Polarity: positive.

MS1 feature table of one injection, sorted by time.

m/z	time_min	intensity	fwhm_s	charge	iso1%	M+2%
293.191	2.53	4.2e3	2	2	33	-
675.284	2.53	4.2e3	2	2	71	-
551.953	2.53	3.8e3	2	3	84	-
664.792	2.53	3.3e3	2	2	46	-
672.275	2.53	4.8e3	3	-	-	-
776.358	2.53	4.6e3	2	2	70	-
470.712	2.53	4.4e3	2	2	58	-
530.557	2.53	3.3e3	2	3	100	-
803.319	2.53	3.1e3	2	2	87	-
326.793	2.53	2.9e3	2	-	-	-
388.683	2.53	2.7e3	2	-	-	-
567.808	2.53	2.6e3	2	-	-	-
258.130	2.53	2.6e3	3	-	-	-
392.677	2.54	1.8e4	2	2	37	-
392.928	2.54	1.3e4	2	-	-	-
784.347	2.54	8.0e3	2	2	73	-
535.881	2.54	7.0e3	2	3	80	-
517.907	2.54	6.5e3	2	3	87	-
361.199	2.54	5.3e3	2	2	46	-
454.247	2.54	4.8e3	2	-	-	-
490.204	2.54	4.1e3	3	3	61	-
484.875	2.54	4.0e3	2	-	-	-
567.554	2.54	3.9e3	2	2	35	-
454.046	2.54	3.9e3	2	-	-	-
402.414	2.54	3.5e3	2	-	-	-
454.446	2.54	3.5e3	2	-	-	-
484.671	2.54	3.4e3	2	-	-	-
488.283	2.54	3.0e3	3	1	26	-
145.002	2.54	3.0e3	29	-	-	-
548.530	2.54	2.9e3	2	3	88	-
504.674	2.54	6.7e3	2	2	46	-
371.225	2.54	6.3e3	2	3	55	-
462.166	2.54	4.8e3	2	2	45	-
491.179	2.54	3.9e3	2	-	-	-
942.398	2.54	3.7e3	2	1	45	-
435.194	2.54	3.3e3	3	-	-	-
327.456	2.54	3.3e3	2	3	61	-
556.332	2.54	2.9e3	2	2	58	-
396.872	2.55	1.1e4	2	3	54	-
471.703	2.55	4.5e3	2	2	46	-
497.684	2.55	3.8e3	2	2	49	-
588.527	2.55	3.4e3	2	2	87	-
594.803	2.55	3.1e3	2	2	68	-
413.232	2.55	2.8e3	2	3	64	-
415.705	2.55	2.6e3	2	-	-	-
482.249	2.56	8.1e3	2	2	52	-
416.217	2.56	7.0e3	2	3	59	-
623.824	2.56	3.7e3	3	2	66	-
588.777	2.56	3.7e3	2	2	45	-
365.157	2.56	3.0e3	2	-	-	-
619.341	2.56	3.0e3	2	2	78	-
344.227	2.56	1.5e4	2	1	13	-
147.092	2.57	4.6e3	3	-	-	-
424.902	2.57	3.9e3	3	3	57	-
624.795	2.58	4.6e3	2	2	55	-
332.658	2.58	3.7e3	3	2	44	-
546.777	2.58	3.0e3	2	-	-	-
546.528	2.58	2.7e3	2	2	78	-
377.550	2.59	7.3e3	2	3	54	-
583.279	2.59	3.1e3	2	2	53	-
565.101	2.59	2.6e3	3	-	-	-
571.997	2.60	8.4e3	2	3	87	-
246.170	2.60	4.1e3	3	-	-	-
430.003	2.60	3.7e3	2	-	-	-
416.892	2.60	3.5e3	3	3	52	-
256.954	2.60	2.7e3	11	-	-	-
513.879	2.60	2.6e3	2	-	-	-
603.550	2.60	5.5e3	3	-	-	-
603.300	2.60	4.1e3	2	2	92	-
407.904	2.60	3.5e3	2	3	82	-
607.052	2.61	5.3e3	2	-	-	-
494.276	2.61	5.0e3	3	-	-	-
394.853	2.61	4.1e3	2	-	-	-
993.098	2.61	3.2e3	2	-	-	-
258.130	2.61	2.8e3	4	-	-	-
715.213	2.61	2.7e3	2	-	-	-
621.318	2.61	1.6e4	3	-	-	-
621.446	2.61	1.4e4	3	-	-	-
993.502	2.61	1.3e4	3	1	12	-
621.195	2.61	1.2e4	2	2	61	-
709.650	2.61	1.2e4	2	1	52	-
621.573	2.61	1.2e4	2	-	-	-
993.704	2.61	1.2e4	3	-	-	-
710.508	2.61	9.9e3	3	-	-	-
993.905	2.61	9.7e3	3	-	-	-
827.755	2.61	9.6e3	3	1	85	-
993.304	2.61	8.6e3	3	1	36	-
834.414	2.61	7.1e3	3	3	81	-
834.246	2.61	5.8e3	2	3	115	-
994.105	2.61	5.3e3	3	-	-	-
494.031	2.61	4.4e3	2	2	66	-
621.819	2.61	4.4e3	2	-	-	-
606.804	2.61	3.9e3	3	2	97	-
715.354	2.61	3.9e3	3	-	-	-
715.499	2.61	3.7e3	2	-	-	-
452.731	2.61	3.2e3	3	2	50	-
622.967	2.61	3.0e3	2	3	106	-
715.641	2.61	2.8e3	2	-	-	-
652.807	2.62	7.2e3	3	2	61	-
621.073	2.62	4.0e3	2	-	-	-
466.251	2.62	6.2e3	2	2	34	-
493.265	2.62	3.6e3	3	-	-	-
605.329	2.62	3.5e3	2	-	-	-
492.768	2.63	1.7e4	3	-	-	-
492.517	2.63	1.6e4	3	2	58	-
357.503	2.63	1.1e4	2	3	53	-
656.352	2.63	1.0e4	2	3	95	-
314.606	2.63	9.8e3	2	2	31	-
535.749	2.63	7.9e3	2	2	61	-
527.764	2.63	5.0e3	3	2	56	-
538.757	2.63	4.2e3	2	-	-	-
498.529	2.63	3.9e3	3	-	-	-
580.302	2.63	3.7e3	2	3	75	-
664.364	2.63	3.6e3	2	3	107	-
502.004	2.63	3.1e3	3	-	-	-
574.629	2.63	2.8e3	2	3	91	-
383.896	2.63	1.0e4	2	3	60	-
575.339	2.63	6.6e3	2	2	60	-
498.778	2.63	4.4e3	2	-	-	-
450.588	2.63	4.1e3	2	3	74	-
608.313	2.63	3.6e3	2	2	65	-
539.761	2.63	3.5e3	2	2	51	-
586.332	2.63	3.2e3	2	2	62	-
177.138	2.63	3.1e3	5	-	-	-
502.254	2.63	2.9e3	2	-	-	-
404.487	2.64	1.8e4	2	2	39	-
430.263	2.64	1.6e4	2	1	18	-
404.738	2.64	1.5e4	2	-	-	-
538.977	2.64	1.1e4	2	3	91	-
631.971	2.64	6.2e3	2	3	94	-
587.585	2.64	5.8e3	2	-	-	-
629.964	2.64	4.9e3	2	3	70	-
639.297	2.64	4.8e3	2	3	87	-
512.260	2.64	4.8e3	2	2	50	-
472.724	2.64	4.5e3	2	2	54	-
925.466	2.64	4.5e3	2	2	95	-
587.333	2.64	4.4e3	2	2	84	-
472.978	2.64	4.2e3	2	-	-	-
470.274	2.64	3.6e3	2	-	-	-
470.472	2.64	2.8e3	2	-	-	-
470.070	2.64	2.8e3	2	-	-	-
405.236	2.64	2.7e3	2	-	-	-
624.638	2.64	2.5e3	2	-	-	-
351.701	2.64	1.8e4	3	2	37	-
404.733	2.64	1.3e4	3	-	-	-
333.702	2.64	8.0e3	2	2	43	-
496.755	2.64	7.2e3	2	2	53	-
520.322	2.64	4.2e3	2	-	-	-
352.674	2.64	4.2e3	2	2	41	-
666.393	2.65	6.5e3	2	-	-	-
725.400	2.65	6.1e3	2	2	80	-
483.937	2.65	6.1e3	2	3	76	-
363.205	2.65	5.8e3	2	2	40	-
363.456	2.65	5.3e3	3	-	-	-
327.524	2.65	4.8e3	2	3	52	-
490.782	2.65	4.4e3	2	2	54	-
246.170	2.65	3.8e3	2	-	-	-
515.756	2.65	3.4e3	3	-	-	-
522.698	2.65	3.2e3	2	-	-	-
515.508	2.65	3.2e3	3	2	67	-
539.487	2.65	2.7e3	2	-	-	-
522.496	2.65	2.5e3	3	-	-	-
502.505	2.65	3.0e3	2	2	75	-
502.756	2.65	2.9e3	3	-	-	-
308.685	2.65	2.6e3	3	-	-	-
395.216	2.66	1.6e4	3	2	42	-
371.226	2.66	9.3e3	2	-	-	-
606.317	2.66	6.6e3	2	2	59	-
452.260	2.66	5.0e3	2	3	71	-
176.554	2.66	3.2e3	155	-	-	-
417.199	2.66	3.1e3	2	3	54	-
628.299	2.67	3.5e3	2	-	-	-
718.893	2.67	3.0e3	2	2	80	-
593.907	2.67	2.8e3	2	-	-	-
426.748	2.67	2.7e3	2	-	-	-
625.295	2.67	2.5e3	2	-	-	-
479.599	2.67	8.9e3	2	3	79	-
467.259	2.67	7.5e3	2	-	-	-
706.080	2.67	4.0e3	3	-	-	-
617.820	2.67	2.8e3	3	-	-	-
705.941	2.67	2.8e3	2	-	-	-
177.953	2.67	2.7e3	20	-	-	-
706.229	2.68	4.3e3	3	-	-	-
540.120	2.68	3.1e3	2	3	61	-
706.365	2.68	2.8e3	3	-	-	-
648.141	2.68	2.8e3	3	-	-	-
541.948	2.68	7.9e3	2	3	83	-
397.978	2.68	6.6e3	2	-	-	-
406.713	2.68	6.2e3	3	2	41	-
823.593	2.68	2.6e3	3	3	84	-
578.058	2.68	2.5e3	3	-	-	-
257.979	2.69	8.7e3	26	-	-	-
793.443	2.69	7.9e3	2	2	73	-
406.966	2.69	5.5e3	2	-	-	-
336.192	2.69	3.4e3	3	-	-	-
215.128	2.69	1.3e4	3	-	-	-
433.194	2.69	9.6e3	2	3	80	-
417.449	2.69	6.5e3	2	2	39	-
814.915	2.69	5.5e3	2	2	100	-
417.702	2.69	5.1e3	2	-	-	-
